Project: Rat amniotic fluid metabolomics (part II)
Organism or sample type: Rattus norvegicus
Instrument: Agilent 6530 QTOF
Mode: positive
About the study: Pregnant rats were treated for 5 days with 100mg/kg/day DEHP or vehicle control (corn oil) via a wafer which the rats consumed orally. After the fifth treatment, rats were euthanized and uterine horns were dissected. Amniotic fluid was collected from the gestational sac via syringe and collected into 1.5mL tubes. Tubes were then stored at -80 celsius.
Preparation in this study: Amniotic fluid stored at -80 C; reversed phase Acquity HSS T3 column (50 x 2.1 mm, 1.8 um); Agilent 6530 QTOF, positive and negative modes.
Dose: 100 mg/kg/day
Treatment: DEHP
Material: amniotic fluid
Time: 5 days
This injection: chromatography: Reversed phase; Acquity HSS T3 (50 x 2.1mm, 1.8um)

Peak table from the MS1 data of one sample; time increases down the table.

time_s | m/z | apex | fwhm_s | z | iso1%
1437 | 229.944 | 2.4e3 | 15 | - | -
1437 | 899.710 | 1.8e3 | 22 | 1 | 65
1437 | 86.959 | 1.8e3 | 16 | - | -
1438 | 927.741 | 5.2e3 | 11 | 1 | 66
1438 | 854.729 | 4.8e3 | 35 | 1 | 37
1438 | 343.194 | 2.5e3 | 7 | - | -
1438 | 395.226 | 2.5e3 | 4 | - | -
1438 | 780.551 | 1.0e4 | 8 | 1 | 53
1438 | 485.358 | 2.4e3 | 5 | 1 | 42
1438 | 128.979 | 2.1e3 | 10 | - | -
1438 | 191.021 | 1.9e3 | 15 | - | -
1439 | 158.996 | 2.5e3 | 34 | - | -
1439 | 447.382 | 2.5e3 | 4 | - | -
1439 | 877.725 | 2.4e3 | 34 | 1 | 67
1439 | 545.830 | 2.2e3 | 2 | - | -
1439 | 558.485 | 3.2e3 | 3 | - | -
1439 | 446.761 | 3.0e3 | 4 | 2 | 67
1440 | 876.550 | 5.6e3 | 3 | 1 | 53
1440 | 64.016 | 4.0e3 | 53 | - | -
1440 | 476.313 | 2.1e3 | 8 | - | -
1440 | 748.567 | 2.1e3 | 4 | - | -
1440 | 740.524 | 2.5e3 | 6 | - | -
1440 | 846.520 | 2.1e3 | 11 | - | -
1440 | 409.229 | 1.9e3 | 7 | - | -
1440 | 870.520 | 1.9e3 | 8 | - | -
1441 | 749.548 | 2.2e3 | 3 | 2 | 51
1441 | 856.519 | 2.0e3 | 5 | - | -
1441 | 408.240 | 3.3e3 | 4 | - | -
1441 | 379.253 | 2.7e3 | 7 | 2 | 40
1441 | 776.577 | 2.7e3 | 3 | - | -
1441 | 758.039 | 2.1e3 | 4 | 1 | 73
1442 | 401.764 | 9.4e3 | 5 | 2 | 49
1442 | 805.504 | 6.6e3 | 4 | - | -
1442 | 381.249 | 6.3e3 | 3 | 2 | 42
1442 | 731.536 | 5.5e3 | 4 | 2 | 72
1442 | 373.262 | 4.8e3 | 4 | 2 | 37
1442 | 494.685 | 4.8e3 | 4 | 3 | 86
1442 | 777.515 | 4.5e3 | 5 | - | -
1442 | 788.025 | 3.6e3 | 4 | - | -
1442 | 807.501 | 3.4e3 | 3 | - | -
1442 | 741.532 | 3.1e3 | 5 | 1 | 69
1442 | 751.529 | 3.1e3 | 3 | 2 | 104
1442 | 776.566 | 3.1e3 | 5 | - | -
1442 | 808.513 | 2.8e3 | 4 | - | -
1442 | 744.537 | 2.8e3 | 4 | - | -
1442 | 407.768 | 2.6e3 | 5 | - | -
1442 | 399.764 | 2.5e3 | 6 | - | -
1442 | 797.485 | 2.5e3 | 3 | - | -
1442 | 796.506 | 2.5e3 | 2 | - | -
1442 | 800.527 | 2.4e3 | 4 | - | -
1442 | 791.032 | 2.3e3 | 3 | - | -
1442 | 759.542 | 2.2e3 | 4 | - | -
1442 | 723.884 | 2.2e3 | 3 | - | -
1442 | 782.533 | 2.1e3 | 5 | - | -
1442 | 400.252 | 2.1e3 | 5 | - | -
1442 | 501.348 | 1.8e3 | 2 | - | -
1442 | 783.519 | 7.5e3 | 5 | 1 | 71
1442 | 786.534 | 4.7e3 | 3 | - | -
1442 | 855.531 | 3.7e3 | 5 | - | -
1442 | 795.513 | 3.6e3 | 4 | - | -
1442 | 789.042 | 2.9e3 | 3 | - | -
1442 | 787.035 | 2.0e3 | 4 | - | -
1442 | 821.509 | 2.0e3 | 5 | - | -
1442 | 795.025 | 1.9e3 | 3 | - | -
1442 | 762.042 | 1.9e3 | 4 | - | -
1442 | 267.164 | 1.9e3 | 15 | - | -
1442 | 820.515 | 1.8e3 | 5 | - | -
1442 | 809.503 | 1.8e3 | 4 | - | -
1443 | 786.042 | 3.2e3 | 4 | - | -
1443 | 752.527 | 5.7e3 | 7 | 1 | 54
1443 | 920.537 | 2.8e3 | 4 | 1 | 67
1443 | 910.508 | 2.2e3 | 4 | 1 | 63
1444 | 724.569 | 6.5e3 | 3 | - | -
1444 | 853.717 | 5.8e3 | 5 | - | -
1445 | 791.533 | 3.1e3 | 5 | - | -
1445 | 768.563 | 2.2e3 | 3 | - | -
1445 | 768.552 | 2.6e3 | 5 | - | -
1445 | 403.755 | 2.4e3 | 4 | - | -
1446 | 727.032 | 2.5e3 | 4 | 1 | 44
1446 | 382.733 | 2.3e3 | 5 | - | -
1446 | 724.029 | 2.0e3 | 3 | - | -
1446 | 133.971 | 2.0e3 | 8 | - | -
1446 | 726.016 | 2.7e3 | 3 | - | -
1446 | 424.731 | 2.6e3 | 4 | - | -
1446 | 896.537 | 2.6e3 | 5 | 1 | 65
1446 | 886.507 | 2.1e3 | 5 | 1 | 70
1447 | 796.508 | 8.2e3 | 4 | 1 | 51
1447 | 381.737 | 4.8e3 | 4 | 2 | 50
1447 | 437.726 | 3.4e3 | 5 | 2 | 56
1447 | 788.493 | 2.9e3 | 3 | - | -
1447 | 450.301 | 2.9e3 | 4 | - | -
1447 | 502.333 | 2.0e3 | 8 | 1 | 44
1447 | 779.037 | 1.8e3 | 4 | - | -
1447 | 766.536 | 3.5e3 | 5 | 1 | 41
1447 | 395.223 | 2.3e3 | 6 | - | -
1447 | 736.572 | 2.0e3 | 4 | - | -
1448 | 397.754 | 6.6e3 | 5 | 2 | 52
1448 | 744.546 | 1.8e3 | 5 | 1 | 65
1448 | 272.945 | 3.1e3 | 12 | - | -
1448 | 97.967 | 1.9e3 | 5 | - | -
1449 | 881.755 | 3.7e3 | 16 | - | -
1449 | 929.751 | 3.0e3 | 11 | 1 | 55
1449 | 295.194 | 2.1e3 | 13 | - | -
1449 | 751.571 | 6.8e3 | 4 | 1 | 52
1449 | 169.985 | 6.3e3 | 29 | - | -
1449 | 711.553 | 4.0e3 | 10 | 1 | 55
1449 | 783.572 | 3.2e3 | 3 | - | -
1449 | 272.948 | 3.0e3 | 8 | - | -
1449 | 191.019 | 1.9e3 | 7 | - | -
1450 | 127.957 | 8.2e3 | 14 | - | -
1450 | 853.724 | 6.6e3 | 7 | 1 | 59
1450 | 438.347 | 5.2e3 | 4 | - | -
1450 | 730.587 | 5.2e3 | 4 | - | -
1450 | 367.336 | 4.3e3 | 5 | 1 | 34
1450 | 411.263 | 3.0e3 | 6 | - | -
1450 | 416.364 | 2.7e3 | 4 | - | -
1450 | 704.604 | 2.4e3 | 5 | - | -
1450 | 851.705 | 2.2e3 | 15 | - | -
1450 | 290.934 | 2.1e3 | 9 | - | -
1450 | 167.063 | 5.2e3 | 4 | - | -
1450 | 481.402 | 4.0e3 | 3 | 1 | 37
1450 | 485.361 | 3.5e3 | 9 | 1 | 39
1450 | 723.604 | 3.1e3 | 8 | 1 | 57
1450 | 161.971 | 2.9e3 | 18 | - | -
1450 | 305.018 | 2.9e3 | 99 | - | -
1450 | 360.324 | 2.8e3 | 12 | 1 | 37
1450 | 309.206 | 2.5e3 | 7 | - | -
1450 | 877.724 | 2.5e3 | 13 | 1 | 70
1450 | 170.990 | 2.1e3 | 14 | - | -
1450 | 882.757 | 2.0e3 | 17 | - | -
1450 | 128.978 | 2.0e3 | 7 | - | -
1450 | 415.356 | 2.0e3 | 3 | - | -
1451 | 182.971 | 4.4e3 | 58 | - | -
1451 | 205.988 | 2.4e3 | 27 | - | -
1451 | 304.261 | 2.1e3 | 7 | - | -
1451 | 185.108 | 5.4e3 | 8 | - | -
1451 | 445.369 | 3.1e3 | 15 | 1 | 37
1451 | 146.960 | 2.8e3 | 6 | - | -
1451 | 100.961 | 2.7e3 | 44 | - | -
1451 | 304.944 | 2.5e3 | 15 | - | -
1451 | 178.950 | 2.2e3 | 32 | - | -
1451 | 202.997 | 2.0e3 | 30 | - | -
1451 | 883.768 | 1.9e3 | 16 | - | -
1452 | 927.740 | 5.2e3 | 12 | 1 | 66
1452 | 429.371 | 2.7e3 | 7 | 1 | 45
1452 | 318.945 | 2.2e3 | 10 | - | -
1452 | 336.222 | 1.9e3 | 18 | - | -
1452 | 469.364 | 6.9e3 | 5 | - | -
1453 | 450.731 | 5.5e3 | 3 | 1 | 20
1453 | 752.027 | 4.3e3 | 4 | 1 | 38
1453 | 437.734 | 3.8e3 | 5 | 2 | 45
1453 | 450.300 | 2.3e3 | 4 | - | -
1454 | 812.496 | 1.0e4 | 6 | 1 | 47
1454 | 816.513 | 6.4e3 | 5 | 1 | 50
1454 | 394.741 | 4.7e3 | 7 | - | -
1454 | 451.239 | 3.0e3 | 5 | - | -
1454 | 387.751 | 2.3e3 | 7 | - | -
1454 | 834.484 | 4.2e3 | 4 | 1 | 54
1454 | 738.044 | 3.7e3 | 4 | 2 | 111
1454 | 311.152 | 3.1e3 | 4 | - | -
1454 | 741.054 | 3.0e3 | 5 | 2 | 123
1454 | 795.555 | 2.8e3 | 5 | - | -
1454 | 760.516 | 2.1e3 | 4 | - | -
1454 | 313.156 | 1.8e3 | 6 | - | -
1454 | 445.723 | 1.8e3 | 7 | - | -
1455 | 395.238 | 3.3e3 | 3 | 2 | 72
1455 | 414.250 | 2.8e3 | 5 | 2 | 57
1455 | 381.258 | 2.5e3 | 3 | 2 | 55
1455 | 785.527 | 2.4e3 | 5 | 2 | 58
1455 | 786.511 | 7.8e3 | 4 | 1 | 54
1455 | 402.758 | 2.6e3 | 6 | - | -
1455 | 767.524 | 2.6e3 | 4 | 1 | 52
1455 | 815.507 | 2.3e3 | 8 | - | -
1455 | 768.016 | 2.0e3 | 4 | 2 | 65
1456 | 402.244 | 6.6e3 | 5 | - | -
1456 | 797.522 | 2.5e3 | 6 | 2 | 62
1456 | 805.020 | 2.1e3 | 3 | - | -
1456 | 791.541 | 5.1e3 | 5 | 2 | 99
1456 | 788.533 | 3.8e3 | 5 | 2 | 65
1456 | 908.483 | 3.0e3 | 7 | 1 | 63
1456 | 431.749 | 2.0e3 | 8 | - | -
1457 | 896.539 | 6.3e3 | 4 | 1 | 52
1457 | 886.502 | 5.4e3 | 9 | 1 | 57
1457 | 185.108 | 4.6e3 | 7 | - | -
1457 | 890.515 | 3.0e3 | 5 | 1 | 54
1457 | 487.740 | 2.3e3 | 4 | 2 | 66
1457 | 832.576 | 2.0e3 | 3 | - | -
1457 | 367.336 | 6.3e3 | 4 | 1 | 35
1457 | 717.589 | 4.6e3 | 5 | 1 | 51
1457 | 395.232 | 2.6e3 | 3 | - | -
1458 | 739.572 | 8.0e3 | 4 | - | -
1458 | 378.272 | 4.7e3 | 5 | 2 | 55
1458 | 229.944 | 2.4e3 | 22 | - | -
1458 | 309.203 | 2.0e3 | 4 | - | -
1458 | 290.930 | 1.8e3 | 8 | - | -
1458 | 161.974 | 2.1e3 | 5 | - | -
1459 | 780.038 | 3.4e3 | 6 | - | -
1459 | 817.536 | 2.3e3 | 2 | - | -
1459 | 817.050 | 2.2e3 | 5 | - | -
1459 | 776.537 | 2.4e3 | 5 | 2 | 78
1459 | 128.983 | 2.1e3 | 7 | - | -
1459 | 158.999 | 1.9e3 | 7 | - | -
1459 | 958.491 | 1.8e3 | 8 | 1 | 76
1460 | 762.508 | 6.8e3 | 4 | 1 | 49
1460 | 814.038 | 2.0e3 | 7 | - | -
1460 | 361.168 | 8.6e3 | 5 | 1 | 23
1460 | 591.264 | 4.6e3 | 8 | - | -
1460 | 781.025 | 4.2e3 | 4 | - | -
1460 | 874.502 | 4.1e3 | 7 | - | -
1460 | 412.760 | 3.3e3 | 5 | 2 | 53
1460 | 820.526 | 2.8e3 | 6 | 1 | 52
1460 | 934.499 | 2.8e3 | 9 | 1 | 51
1460 | 876.474 | 2.7e3 | 7 | 1 | 75
1460 | 875.494 | 2.6e3 | 7 | - | -
1460 | 869.523 | 2.3e3 | 6 | 2 | 64
1460 | 470.726 | 2.3e3 | 5 | 2 | 64
1461 | 810.527 | 8.2e3 | 4 | 2 | 87
1461 | 884.495 | 7.7e3 | 5 | 1 | 56
1461 | 419.749 | 7.5e3 | 5 | 2 | 59
1461 | 475.741 | 7.1e3 | 5 | 1 | 21
1461 | 835.531 | 5.1e3 | 4 | 2 | 93
1461 | 856.508 | 3.9e3 | 4 | - | -
1461 | 343.195 | 3.1e3 | 5 | - | -
1461 | 562.682 | 2.0e3 | 3 | 3 | 104
1461 | 831.021 | 1.9e3 | 3 | 1 | 83
1461 | 803.204 | 1.9e3 | 2 | 3 | 145
1461 | 462.741 | 5.0e3 | 5 | 2 | 50
1461 | 420.748 | 4.3e3 | 5 | 2 | 48
1461 | 418.748 | 2.5e3 | 5 | 2 | 57
1461 | 770.531 | 2.0e3 | 3 | 1 | 53
1462 | 577.284 | 2.9e3 | 8 | 1 | 43
1462 | 720.554 | 5.4e3 | 5 | 1 | 46
1462 | 845.522 | 1.9e3 | 8 | 2 | 66
1463 | 789.540 | 9.6e3 | 5 | 2 | 95
1463 | 742.536 | 7.9e3 | 5 | 1 | 48
1463 | 750.584 | 6.3e3 | 5 | 1 | 51
1463 | 798.527 | 4.1e3 | 6 | 2 | 87
1463 | 379.755 | 4.0e3 | 5 | 2 | 49
1463 | 414.745 | 3.0e3 | 4 | 2 | 52
1463 | 824.033 | 2.8e3 | 6 | 2 | 77
1463 | 377.739 | 2.3e3 | 5 | - | -
1463 | 716.523 | 2.3e3 | 5 | - | -
1463 | 592.265 | 2.0e3 | 9 | - | -
1463 | 796.529 | 1.9e3 | 5 | - | -
1464 | 854.562 | 9.6e3 | 6 | 1 | 59
1464 | 842.522 | 8.4e3 | 6 | 1 | 50
1464 | 827.601 | 6.5e3 | 6 | - | -
1464 | 860.498 | 5.9e3 | 5 | 1 | 54
1464 | 337.171 | 5.1e3 | 5 | - | -
1464 | 422.286 | 5.0e3 | 4 | 2 | 55
1464 | 463.741 | 4.8e3 | 6 | 2 | 60
1464 | 828.583 | 4.4e3 | 6 | - | -
1464 | 786.531 | 3.6e3 | 4 | 2 | 94
1464 | 339.170 | 2.9e3 | 4 | - | -
1464 | 852.478 | 2.7e3 | 4 | - | -
1464 | 400.759 | 2.2e3 | 6 | 2 | 56
1464 | 753.586 | 1.9e3 | 5 | - | -
1464 | 777.542 | 8.1e3 | 4 | 2 | 95
1464 | 407.750 | 5.2e3 | 5 | 2 | 55
1464 | 833.567 | 3.9e3 | 5 | - | -
1464 | 450.741 | 3.8e3 | 5 | 2 | 62
1464 | 850.509 | 3.7e3 | 6 | - | -
1464 | 435.771 | 3.0e3 | 6 | 2 | 73
1464 | 851.497 | 2.2e3 | 6 | - | -
1464 | 458.727 | 2.0e3 | 6 | 2 | 67
1465 | 408.750 | 2.6e3 | 5 | 2 | 57
1465 | 805.043 | 2.5e3 | 4 | - | -
1465 | 834.525 | 2.0e3 | 4 | - | -
1465 | 406.750 | 1.9e3 | 4 | - | -
1466 | 127.980 | 5.5e3 | 7 | - | -
1466 | 191.021 | 2.0e3 | 78 | - | -
1467 | 127.982 | 5.4e3 | 6 | - | -
1467 | 161.971 | 2.5e3 | 10 | - | -
1467 | 814.563 | 2.3e3 | 9 | - | -
1467 | 305.017 | 2.2e3 | 4 | - | -
1467 | 802.554 | 1.9e3 | 3 | - | -
1467 | 788.521 | 6.9e3 | 3 | - | -
1467 | 806.054 | 3.2e3 | 5 | - | -
1467 | 817.560 | 1.9e3 | 5 | 2 | 77
1468 | 826.612 | 3.5e3 | 3 | - | -
1468 | 910.507 | 2.3e3 | 10 | 1 | 74
1468 | 74.097 | 2.2e3 | 12 | - | -
1468 | 898.554 | 6.7e3 | 5 | 1 | 59
1468 | 888.524 | 5.4e3 | 6 | 1 | 62
1468 | 892.534 | 3.1e3 | 5 | 1 | 55
1468 | 714.542 | 3.0e3 | 5 | 1 | 52
1468 | 488.745 | 2.4e3 | 4 | 2 | 54
1468 | 432.756 | 2.2e3 | 4 | 2 | 70
1468 | 97.971 | 1.9e3 | 10 | - | -
1468 | 880.577 | 1.8e3 | 5 | 1 | 62
1469 | 504.345 | 4.0e3 | 8 | 1 | 31
1469 | 828.563 | 2.2e3 | 6 | - | -
1469 | 185.110 | 5.1e3 | 6 | - | -
1469 | 390.747 | 2.4e3 | 4 | 2 | 63
1469 | 128.976 | 2.2e3 | 7 | - | -
1470 | 392.762 | 3.6e3 | 6 | - | -
1470 | 831.062 | 2.8e3 | 6 | - | -
1470 | 818.566 | 2.4e3 | 6 | 2 | 81
1470 | 202.996 | 1.9e3 | 10 | - | -
1470 | 309.206 | 1.8e3 | 5 | - | -
1470 | 768.551 | 9.6e3 | 7 | 1 | 53
1470 | 127.957 | 8.0e3 | 10 | - | -
1470 | 746.571 | 5.1e3 | 5 | 1 | 50
1471 | 881.751 | 6.3e3 | 12 | 1 | 63
1471 | 214.985 | 2.6e3 | 19 | - | -
1471 | 738.543 | 2.1e3 | 11 | - | -
1471 | 451.378 | 1.8e3 | 5 | - | -
1471 | 515.372 | 3.6e3 | 4 | - | -
1471 | 305.018 | 2.6e3 | 17 | - | -
1471 | 865.527 | 2.5e3 | 5 | - | -
1471 | 485.359 | 2.2e3 | 9 | - | -
1472 | 770.516 | 9.5e3 | 5 | 1 | 54
1472 | 497.396 | 5.6e3 | 4 | 1 | 38
1472 | 185.108 | 4.7e3 | 6 | - | -
1472 | 874.553 | 4.3e3 | 10 | - | -
1472 | 445.368 | 2.7e3 | 6 | - | -
1472 | 807.047 | 2.3e3 | 9 | - | -
1472 | 812.554 | 4.2e3 | 8 | - | -
1472 | 272.945 | 2.3e3 | 12 | - | -
1472 | 158.996 | 2.1e3 | 26 | - | -
1472 | 295.191 | 1.9e3 | 3 | - | -
1473 | 304.944 | 1.9e3 | 10 | - | -
1473 | 168.015 | 2.1e3 | 33 | - | -
1473 | 851.708 | 2.0e3 | 9 | - | -
1473 | 318.942 | 2.0e3 | 11 | - | -
1474 | 127.957 | 8.4e3 | 4 | - | -
1474 | 127.981 | 5.9e3 | 4 | - | -
1474 | 586.516 | 2.8e3 | 5 | 1 | 40
1474 | 229.945 | 2.2e3 | 21 | - | -
1474 | 813.556 | 2.6e3 | 7 | - | -
1474 | 690.617 | 2.5e3 | 8 | - | -
1474 | 304.262 | 1.9e3 | 13 | - | -
1474 | 953.751 | 1.9e3 | 15 | - | -
1475 | 414.775 | 2.1e3 | 4 | - | -
1475 | 777.063 | 3.5e3 | 5 | 2 | 113
1475 | 811.555 | 3.2e3 | 6 | - | -
1475 | 414.781 | 2.1e3 | 4 | - | -
1476 | 427.256 | 4.6e3 | 4 | 2 | 47
1476 | 821.574 | 4.3e3 | 4 | 1 | 54
1476 | 769.551 | 4.0e3 | 5 | - | -
1476 | 750.569 | 3.8e3 | 3 | 2 | 86
1476 | 777.056 | 3.3e3 | 6 | 2 | 120
1476 | 816.052 | 2.6e3 | 3 | - | -
1476 | 691.512 | 1.8e3 | 4 | - | -
1476 | 786.029 | 4.0e3 | 4 | - | -
1476 | 378.764 | 3.8e3 | 4 | 2 | 70
1476 | 774.028 | 3.5e3 | 3 | 1 | 34
1476 | 410.758 | 3.3e3 | 3 | - | -
1476 | 422.247 | 3.0e3 | 5 | 2 | 71
1476 | 709.550 | 2.7e3 | 4 | 1 | 45
1476 | 868.535 | 2.5e3 | 11 | 1 | 63
1476 | 875.553 | 2.5e3 | 9 | - | -
1476 | 802.556 | 2.4e3 | 4 | - | -
1476 | 406.172 | 2.2e3 | 7 | - | -
1477 | 747.527 | 9.3e3 | 3 | - | -
1477 | 718.575 | 6.7e3 | 5 | 1 | 51
1477 | 853.722 | 5.1e3 | 14 | 1 | 56
1477 | 927.741 | 4.6e3 | 15 | 1 | 67
1477 | 773.538 | 4.6e3 | 7 | 2 | 73
1477 | 360.324 | 4.0e3 | 8 | - | -
1477 | 723.603 | 3.9e3 | 5 | - | -
1477 | 764.532 | 3.4e3 | 5 | - | -
1477 | 762.485 | 3.4e3 | 2 | - | -
1477 | 719.574 | 3.4e3 | 4 | 1 | 36
1477 | 883.765 | 3.0e3 | 13 | 1 | 49
1477 | 743.523 | 3.0e3 | 2 | - | -
1477 | 748.044 | 2.9e3 | 3 | - | -
1477 | 877.725 | 2.8e3 | 14 | 1 | 70
1477 | 744.006 | 2.7e3 | 2 | - | -
1477 | 789.059 | 2.7e3 | 3 | 1 | 70
1477 | 827.703 | 2.6e3 | 6 | - | -
1477 | 117.956 | 2.4e3 | 37 | - | -
1477 | 709.554 | 2.4e3 | 14 | 1 | 51
1477 | 765.024 | 2.3e3 | 3 | - | -
1477 | 447.203 | 2.1e3 | 4 | - | -
1477 | 398.768 | 1.8e3 | 5 | - | -
1477 | 255.944 | 1.8e3 | 11 | - | -
1477 | 752.589 | 5.3e3 | 4 | - | -
1477 | 407.325 | 4.2e3 | 3 | - | -
1477 | 834.593 | 3.5e3 | 11 | 1 | 64
1477 | 851.709 | 3.1e3 | 3 | - | -
1477 | 477.395 | 2.6e3 | 4 | - | -
1477 | 436.776 | 2.4e3 | 3 | 2 | 67
1477 | 779.553 | 1.9e3 | 8 | - | -
1478 | 856.579 | 5.9e3 | 12 | 1 | 57
1478 | 794.560 | 4.5e3 | 4 | - | -
1478 | 798.540 | 3.3e3 | 5 | 2 | 59
1478 | 803.561 | 2.3e3 | 7 | - | -
1478 | 778.547 | 2.2e3 | 7 | 2 | 68
1478 | 417.770 | 2.2e3 | 6 | - | -
1478 | 749.034 | 1.9e3 | 5 | - | -
1478 | 211.932 | 1.8e3 | 4 | - | -
1478 | 774.540 | 9.7e3 | 6 | 1 | 58
1478 | 406.750 | 6.5e3 | 5 | - | -
1478 | 820.550 | 2.5e3 | 8 | - | -
1478 | 465.173 | 2.4e3 | 9 | 1 | 41
1479 | 797.558 | 4.0e3 | 5 | - | -
1479 | 774.546 | 9.7e3 | 6 | 1 | 58
1479 | 829.619 | 7.9e3 | 5 | - | -
1479 | 793.584 | 4.1e3 | 10 | - | -
